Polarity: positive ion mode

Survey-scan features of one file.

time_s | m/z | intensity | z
636 | 894.552 | 5.9e3 | -
636 | 520.341 | 5.2e3 | -
636 | 781.066 | 4.3e3 | -
636 | 868.533 | 4.1e3 | -
636 | 319.195 | 1.8e4 | -
636 | 776.554 | 1.8e4 | -
636 | 689.558 | 1.7e4 | 1
636 | 752.056 | 1.6e4 | -
636 | 793.068 | 1.6e4 | 1
636 | 731.602 | 1.5e4 | -
636 | 198.941 | 1.4e4 | -
636 | 404.785 | 1.4e4 | 2
636 | 383.786 | 1.4e4 | 2
636 | 364.258 | 1.4e4 | -
636 | 797.623 | 1.3e4 | -
636 | 753.543 | 1.3e4 | -
636 | 750.037 | 1.3e4 | -
636 | 386.762 | 1.3e4 | -
636 | 477.756 | 1.2e4 | -
636 | 716.515 | 1.1e4 | -
636 | 425.785 | 1.1e4 | -
636 | 405.791 | 1.1e4 | 2
636 | 730.523 | 1.0e4 | -
636 | 723.050 | 1.0e4 | -
636 | 605.550 | 1.0e4 | -
636 | 601.517 | 9.8e3 | 1
636 | 594.485 | 9.7e3 | -
636 | 361.272 | 9.1e3 | -
636 | 362.759 | 8.9e3 | -
636 | 331.844 | 8.7e3 | -
636 | 772.057 | 8.7e3 | -
636 | 463.742 | 8.5e3 | -
636 | 759.046 | 8.1e3 | -
636 | 490.813 | 8.0e3 | -
636 | 805.076 | 7.9e3 | -
636 | 401.764 | 7.8e3 | -
636 | 336.220 | 7.8e3 | -
636 | 395.757 | 7.6e3 | -
636 | 743.048 | 7.4e3 | -
636 | 426.318 | 7.2e3 | -
636 | 820.612 | 7.2e3 | -
636 | 382.749 | 7.2e3 | -
636 | 461.802 | 7.0e3 | -
636 | 736.586 | 6.7e3 | -
636 | 717.580 | 6.7e3 | -
636 | 522.356 | 6.7e3 | -
636 | 776.061 | 6.7e3 | 1
636 | 786.066 | 6.4e3 | -
636 | 385.282 | 6.3e3 | -
636 | 410.759 | 6.3e3 | -
636 | 738.526 | 6.2e3 | -
636 | 744.052 | 6.1e3 | -
636 | 346.258 | 6.1e3 | -
636 | 270.922 | 6.0e3 | -
636 | 456.757 | 5.9e3 | -
636 | 240.965 | 5.9e3 | -
636 | 583.508 | 5.3e3 | -
636 | 216.950 | 5.3e3 | -
636 | 199.952 | 4.6e3 | -
636 | 450.732 | 4.0e3 | -
636 | 611.536 | 4.0e3 | -
636 | 561.522 | 3.8e3 | -
636 | 484.285 | 3.2e3 | -
636 | 609.526 | 3.2e3 | -
636 | 549.486 | 2.5e3 | -
637 | 380.265 | 1.6e4 | 2
637 | 381.741 | 1.3e4 | 2
637 | 502.294 | 1.2e4 | 1
637 | 575.505 | 1.0e4 | 1
637 | 369.742 | 8.6e3 | -
637 | 370.749 | 8.4e3 | -
637 | 422.229 | 7.8e3 | -
637 | 289.891 | 7.6e3 | -
637 | 360.849 | 7.0e3 | -
637 | 578.517 | 6.7e3 | -
637 | 763.050 | 6.2e3 | -
637 | 395.247 | 5.1e3 | -
637 | 264.268 | 4.5e3 | -
637 | 389.256 | 3.6e3 | -
637 | 202.895 | 2.8e3 | -
637 | 421.227 | 1.5e4 | 2
637 | 472.733 | 1.1e4 | 2
637 | 100.957 | 1.0e4 | -
637 | 370.247 | 9.9e3 | -
637 | 242.913 | 9.8e3 | -
637 | 335.168 | 8.5e3 | -
637 | 299.889 | 8.1e3 | -
637 | 394.751 | 8.0e3 | -
637 | 143.982 | 7.3e3 | -
637 | 928.500 | 7.2e3 | -
637 | 256.938 | 6.8e3 | -
637 | 860.504 | 6.3e3 | 1
637 | 485.740 | 6.1e3 | 2
637 | 407.255 | 5.3e3 | -
637 | 886.525 | 5.2e3 | -
637 | 625.513 | 4.5e3 | -
637 | 359.166 | 3.2e3 | -
637 | 434.302 | 3.0e3 | -
637 | 537.713 | 2.8e3 | -
637 | 247.891 | 1.6e4 | -
637 | 420.762 | 1.2e4 | -
637 | 337.182 | 8.7e3 | -
637 | 378.209 | 7.9e3 | -
637 | 215.927 | 5.7e3 | -
637 | 480.721 | 4.5e3 | -
637 | 432.765 | 4.1e3 | -
637 | 286.892 | 4.1e3 | -
637 | 300.897 | 3.8e3 | -
637 | 419.757 | 3.7e3 | -
637 | 429.724 | 3.7e3 | -
637 | 376.822 | 3.5e3 | -
637 | 389.721 | 3.1e3 | -
637 | 479.723 | 2.9e3 | -
638 | 248.900 | 1.3e4 | -
638 | 246.861 | 1.1e4 | -
638 | 406.748 | 8.7e3 | -
638 | 167.985 | 6.8e3 | -
638 | 135.992 | 5.1e3 | -
638 | 951.418 | 4.6e3 | -
638 | 257.939 | 4.5e3 | -
638 | 393.740 | 4.3e3 | -
638 | 265.900 | 4.3e3 | -
638 | 263.888 | 4.2e3 | -
638 | 394.245 | 3.6e3 | -
638 | 388.258 | 3.3e3 | -
638 | 429.212 | 3.3e3 | -
638 | 525.855 | 2.9e3 | -
638 | 153.982 | 2.7e3 | -
638 | 432.281 | 2.6e3 | -
638 | 943.406 | 8.5e3 | -
638 | 945.401 | 7.2e3 | 1
638 | 279.859 | 6.3e3 | -
638 | 481.228 | 6.0e3 | -
638 | 163.099 | 5.6e3 | -
638 | 305.897 | 4.5e3 | -
638 | 285.895 | 4.5e3 | -
638 | 500.840 | 4.3e3 | -
638 | 969.417 | 4.3e3 | -
638 | 971.418 | 4.1e3 | -
638 | 979.446 | 3.9e3 | -
638 | 466.217 | 3.6e3 | 2
638 | 189.114 | 3.6e3 | -
638 | 482.830 | 2.9e3 | -
638 | 941.398 | 2.9e3 | -
638 | 220.862 | 2.5e3 | -
638 | 190.107 | 2.3e3 | -
638 | 248.171 | 2.3e3 | -
638 | 541.864 | 2.2e3 | -
638 | 369.350 | 1.7e4 | -
638 | 124.957 | 1.3e4 | -
638 | 277.860 | 1.2e4 | -
638 | 261.891 | 1.1e4 | -
638 | 133.928 | 1.1e4 | -
638 | 225.911 | 7.4e3 | -
638 | 231.898 | 5.9e3 | -
638 | 254.915 | 5.6e3 | -
638 | 504.832 | 5.4e3 | 1
638 | 148.087 | 5.1e3 | -
638 | 527.847 | 4.6e3 | -
638 | 150.995 | 2.9e3 | -
638 | 94.966 | 2.9e3 | -
638 | 252.975 | 2.5e3 | -
638 | 197.915 | 2.4e3 | -
638 | 104.958 | 2.2e3 | -
638 | 69.994 | 2.2e3 | -
639 | 138.994 | 1.7e4 | -
639 | 126.970 | 1.4e4 | -
639 | 486.821 | 1.2e4 | 1
639 | 127.967 | 8.2e3 | -
639 | 91.505 | 7.4e3 | -
639 | 108.962 | 5.9e3 | -
639 | 90.009 | 5.4e3 | -
639 | 294.864 | 4.6e3 | -
639 | 524.855 | 4.0e3 | -
639 | 295.867 | 3.3e3 | -
639 | 117.959 | 3.1e3 | -
639 | 238.943 | 3.1e3 | -
639 | 127.457 | 3.1e3 | -
639 | 359.817 | 2.8e3 | -
639 | 201.977 | 2.6e3 | -
639 | 199.979 | 2.5e3 | -
639 | 125.082 | 7.7e3 | -
639 | 278.894 | 7.7e3 | -
639 | 165.112 | 6.5e3 | -
639 | 99.513 | 6.2e3 | -
639 | 155.974 | 5.9e3 | -
639 | 363.788 | 5.6e3 | -
639 | 149.956 | 5.5e3 | -
639 | 136.463 | 5.5e3 | -
639 | 156.987 | 5.4e3 | -
639 | 184.985 | 3.8e3 | -
639 | 304.892 | 3.5e3 | -
639 | 100.510 | 3.0e3 | -
639 | 293.856 | 2.2e3 | -
639 | 275.888 | 1.4e4 | -
639 | 68.994 | 1.2e4 | -
639 | 115.978 | 1.1e4 | -
639 | 303.885 | 7.6e3 | -
639 | 149.081 | 3.8e3 | -
639 | 72.938 | 3.4e3 | -
639 | 388.837 | 3.3e3 | -
639 | 189.961 | 3.1e3 | -
639 | 348.824 | 3.0e3 | -
639 | 147.973 | 2.4e3 | -
640 | 98.513 | 1.1e4 | -
640 | 186.955 | 5.1e3 | -
640 | 88.509 | 2.8e3 | -
640 | 204.969 | 2.1e3 | -
640 | 247.894 | 1.6e4 | -
640 | 112.957 | 1.4e4 | -
640 | 223.987 | 4.0e3 | -
640 | 195.992 | 3.9e3 | -
640 | 81.521 | 1.8e4 | -
640 | 392.815 | 1.1e4 | -
640 | 61.008 | 5.1e3 | -
640 | 82.014 | 3.7e3 | -
640 | 129.067 | 3.6e3 | -
640 | 73.532 | 2.8e3 | -
641 | 347.817 | 1.8e4 | -
641 | 215.924 | 4.1e3 | -
641 | 173.930 | 3.5e3 | -
641 | 216.950 | 2.7e3 | -
641 | 378.814 | 2.3e3 | -
641 | 176.971 | 1.1e4 | -
641 | 154.004 | 3.3e3 | -
641 | 269.919 | 2.6e3 | -
641 | 244.946 | 4.7e3 | -
641 | 262.919 | 2.8e3 | -
641 | 325.870 | 2.8e3 | -
641 | 365.828 | 2.7e3 | -
642 | 233.965 | 2.1e3 | -
642 | 449.780 | 3.0e3 | 1
642 | 297.875 | 6.6e3 | -
642 | 237.907 | 5.1e3 | -
642 | 211.957 | 2.3e3 | -
642 | 410.827 | 2.1e3 | -
642 | 331.842 | 7.1e3 | -
642 | 169.046 | 3.7e3 | -
642 | 56.966 | 2.5e3 | -
643 | 315.879 | 2.4e3 | -
643 | 349.855 | 2.2e3 | -
643 | 142.976 | 1.6e4 | -
643 | 388.842 | 3.7e3 | -
643 | 372.869 | 3.4e3 | -
643 | 298.878 | 3.2e3 | -
643 | 433.808 | 2.4e3 | -
643 | 226.955 | 2.9e3 | -
643 | 167.550 | 2.7e3 | -
644 | 236.939 | 5.7e3 | -
644 | 208.943 | 1.5e4 | -
644 | 332.850 | 2.6e3 | -
644 | 148.976 | 5.6e3 | -
645 | 184.002 | 7.3e3 | -
645 | 304.894 | 2.4e3 | -
645 | 338.902 | 2.2e3 | -
645 | 404.813 | 2.2e3 | -
645 | 243.922 | 4.4e3 | -
645 | 191.940 | 4.3e3 | -
646 | 165.047 | 2.5e3 | -
647 | 321.898 | 2.9e3 | -
647 | 246.861 | 6.1e3 | -
647 | 302.925 | 3.8e3 | -
647 | 252.971 | 2.3e3 | -
647 | 320.829 | 3.6e3 | -
648 | 199.976 | 3.7e3 | -
648 | 277.863 | 3.3e3 | -
648 | 175.535 | 2.9e3 | -
649 | 231.898 | 4.4e3 | -
649 | 407.833 | 2.5e3 | -
649 | 259.895 | 1.6e4 | -
650 | 236.942 | 5.2e3 | -
650 | 334.870 | 5.3e3 | -
650 | 285.895 | 3.3e3 | -
650 | 264.873 | 2.5e3 | -
650 | 217.997 | 2.5e3 | -
651 | 246.864 | 6.3e3 | -
651 | 423.805 | 2.5e3 | -
651 | 297.868 | 2.7e3 | -
651 | 152.994 | 4.7e3 | -
651 | 195.960 | 2.9e3 | -
652 | 318.898 | 5.7e3 | -
652 | 261.891 | 4.1e3 | -
652 | 304.890 | 2.1e3 | -
653 | 166.470 | 2.6e3 | -
653 | 155.991 | 5.8e3 | -
653 | 304.893 | 2.4e3 | -
654 | 247.891 | 4.3e3 | -
655 | 234.949 | 3.6e3 | -
655 | 191.944 | 3.0e3 | -
655 | 407.824 | 2.2e3 | -
656 | 323.878 | 3.2e3 | -
656 | 145.955 | 2.8e3 | -
656 | 239.966 | 2.5e3 | -
657 | 336.909 | 5.0e3 | -
657 | 215.924 | 2.2e3 | -
658 | 236.942 | 5.0e3 | -
658 | 352.881 | 2.8e3 | -
658 | 295.880 | 3.0e3 | -
658 | 190.966 | 2.6e3 | -
659 | 234.946 | 4.0e3 | -
660 | 305.900 | 6.1e3 | -
660 | 218.974 | 5.6e3 | -
660 | 217.994 | 3.3e3 | -
660 | 215.927 | 2.1e3 | -
660 | 198.941 | 1.2e4 | -
660 | 77.039 | 6.8e3 | -
660 | 280.097 | 6.0e3 | -
660 | 368.846 | 4.9e3 | -
660 | 199.188 | 3.8e3 | -
660 | 461.806 | 2.2e3 | -
660 | 236.942 | 5.0e3 | -
660 | 290.944 | 3.4e3 | -
660 | 307.904 | 3.4e3 | -
660 | 252.958 | 2.4e3 | -
660 | 425.840 | 2.3e3 | -
661 | 272.926 | 2.6e3 | -
661 | 288.920 | 2.2e3 | -
662 | 216.083 | 2.2e3 | -
663 | 274.951 | 2.5e3 | -
663 | 155.989 | 4.3e3 | -
663 | 302.930 | 2.7e3 | -
664 | 288.920 | 2.2e3 | -
665 | 234.946 | 3.0e3 | -
665 | 257.979 | 4.6e3 | -
666 | 295.878 | 2.4e3 | -
666 | 247.891 | 3.0e3 | -
667 | 247.894 | 3.0e3 | -
668 | 191.939 | 2.9e3 | -
669 | 236.073 | 1.7e4 | -
669 | 142.975 | 6.3e3 | -
669 | 149.939 | 2.2e3 | -
669 | 183.999 | 2.4e3 | -
670 | 254.997 | 4.5e3 | -
670 | 274.958 | 2.4e3 | -
671 | 155.978 | 3.7e3 | -
671 | 295.879 | 2.1e3 | -
672 | 231.904 | 2.3e3 | -
673 | 239.966 | 2.1e3 | -
678 | 231.904 | 2.1e3 | -
678 | 257.975 | 6.3e3 | -
678 | 274.958 | 2.9e3 | -
679 | 257.979 | 6.5e3 | -
679 | 217.994 | 3.1e3 | -
681 | 325.915 | 3.5e3 | -
681 | 219.005 | 5.5e3 | -
681 | 236.942 | 4.3e3 | -
683 | 263.928 | 2.4e3 | -
683 | 231.904 | 2.3e3 | -
684 | 220.169 | 2.8e3 | -
685 | 239.969 | 2.3e3 | -
685 | 236.939 | 4.2e3 | -
686 | 216.089 | 2.6e3 | -
686 | 112.957 | 2.6e3 | -
686 | 272.933 | 2.8e3 | -
687 | 112.979 | 2.4e3 | -
688 | 165.047 | 2.8e3 | -
689 | 254.997 | 4.7e3 | -
689 | 274.958 | 3.0e3 | -
689 | 236.939 | 3.7e3 | -
689 | 126.989 | 2.2e3 | -
690 | 77.040 | 1.2e4 | -
690 | 188.920 | 9.5e3 | -
690 | 280.098 | 7.5e3 | -
690 | 100.111 | 5.5e3 | -
690 | 368.846 | 5.0e3 | -
690 | 495.804 | 3.4e3 | -
690 | 216.954 | 3.2e3 | -
690 | 101.950 | 2.7e3 | -
690 | 461.806 | 2.6e3 | -
690 | 229.143 | 2.3e3 | -
690 | 464.812 | 2.3e3 | -
690 | 275.983 | 2.2e3 | -
690 | 256.955 | 2.1e3 | -
690 | 357.079 | 2.7e3 | -
691 | 274.965 | 3.4e3 | -
691 | 219.896 | 2.9e3 | -
692 | 220.169 | 2.9e3 | -
693 | 217.997 | 2.7e3 | -
693 | 274.961 | 3.0e3 | -
693 | 231.907 | 2.6e3 | -
693 | 112.979 | 2.5e3 | -
693 | 111.968 | 2.4e3 | -
693 | 254.997 | 4.3e3 | -
693 | 219.899 | 2.9e3 | -
695 | 217.994 | 2.7e3 | -
695 | 236.942 | 4.0e3 | -
695 | 216.086 | 2.3e3 | -
696 | 239.969 | 3.1e3 | -
696 | 219.896 | 2.9e3 | -
696 | 231.910 | 2.6e3 | -
696 | 307.910 | 2.6e3 | -
696 | 218.000 | 2.6e3 | -
696 | 307.905 | 2.4e3 | -
696 | 247.891 | 2.2e3 | -
697 | 191.940 | 2.6e3 | -
697 | 357.074 | 2.5e3 | -
697 | 272.933 | 3.0e3 | -
698 | 254.997 | 4.1e3 | -
698 | 263.928 | 2.3e3 | -
698 | 274.965 | 3.4e3 | -
